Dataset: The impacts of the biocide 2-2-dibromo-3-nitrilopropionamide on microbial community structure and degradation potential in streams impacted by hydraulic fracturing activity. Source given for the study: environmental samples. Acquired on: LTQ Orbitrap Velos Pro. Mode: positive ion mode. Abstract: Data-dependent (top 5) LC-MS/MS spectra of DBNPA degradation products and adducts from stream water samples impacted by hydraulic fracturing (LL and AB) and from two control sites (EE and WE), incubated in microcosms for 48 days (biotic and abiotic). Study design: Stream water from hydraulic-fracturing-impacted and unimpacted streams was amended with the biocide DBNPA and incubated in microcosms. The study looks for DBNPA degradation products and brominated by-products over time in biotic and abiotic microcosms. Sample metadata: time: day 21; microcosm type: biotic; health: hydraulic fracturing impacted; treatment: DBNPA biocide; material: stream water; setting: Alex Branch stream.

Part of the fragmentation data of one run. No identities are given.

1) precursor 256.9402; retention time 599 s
120.024|209,
211.006|121,
211.042|701,
211.954|18,
212.931|43,
228.927|71,
229.016|160,
229.053|1000,
230.943|68,
238.910|42,
238.980|51,
239.037|38,
239.985|185,
246.937|99

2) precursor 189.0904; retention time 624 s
67.994|27,
95.960|26,
116.064|28,
118.089|26,
120.024|658,
130.125|29,
142.986|34,
143.995|37,
144.916|51,
145.006|160,
145.042|1000,
160.912|62,
163.199|33,
171.033|26

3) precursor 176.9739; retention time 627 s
58.944|32,
73.996|36,
78.903|41,
79.978|33,
101.009|38,
120.024|776,
121.101|73,
131.064|38,
136.861|41,
148.039|132,
149.023|50,
159.035|101,
159.071|1000

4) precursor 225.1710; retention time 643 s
79.045|61,
105.034|260,
120.024|1000,
136.005|79,
147.044|305,
152.107|107,
169.046|60,
179.911|165,
180.069|64,
180.113|198,
196.931|64,
196.962|552,
207.150|112,
208.169|152

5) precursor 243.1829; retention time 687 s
120.024|28,
123.117|36,
173.123|106,
181.930|31,
193.138|1000,
196.953|116,
197.962|26,
202.107|11,
214.964|20,
215.152|200,
224.994|11,
225.160|12,
225.978|20,
227.935|40

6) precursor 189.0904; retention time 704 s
81.041|26,
108.860|27,
120.024|248,
127.061|33,
127.963|38,
129.102|523,
142.986|37,
143.995|45,
145.006|140,
145.042|1000,
148.060|26,
160.911|29,
161.037|36,
179.780|29

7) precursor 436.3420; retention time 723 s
120.024|1000,
209.164|79,
226.190|122,
304.823|65,
317.958|60,
322.915|118,
323.916|58,
324.914|93,
329.223|60,
336.228|104,
337.231|321,
375.837|69,
391.284|661,
418.326|118

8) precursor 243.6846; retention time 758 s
81.070|31,
120.024|71,
123.117|626,
128.107|63,
173.123|109,
181.930|31,
184.170|39,
193.139|1000,
196.953|141,
215.152|152,
225.159|61,
225.977|36,
226.144|140,
227.936|34

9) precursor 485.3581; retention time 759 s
131.099|16,
172.926|19,
184.170|182,
185.173|108,
202.108|21,
291.292|15,
302.196|803,
303.200|1000,
307.738|16,
312.778|16,
386.273|126,
424.306|28,
425.309|211,
426.296|15

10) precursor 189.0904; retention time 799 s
65.093|30,
69.060|35,
78.997|32,
87.903|29,
88.885|28,
120.024|113,
123.013|33,
127.963|47,
129.102|49,
142.987|69,
143.995|55,
145.006|171,
145.042|1000

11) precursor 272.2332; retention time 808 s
84.941|54,
117.994|53,
120.024|1000,
130.123|53,
147.829|51,
194.079|55,
225.067|55,
226.928|614,
244.938|159,
255.170|564,
256.750|60

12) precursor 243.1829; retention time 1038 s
120.024|78,
123.117|441,
181.930|267,
193.139|644,
196.954|1000,
197.962|159,
198.969|107,
214.964|128,
215.152|96,
224.993|97,
225.159|98,
225.977|144,
226.144|179,
227.936|267
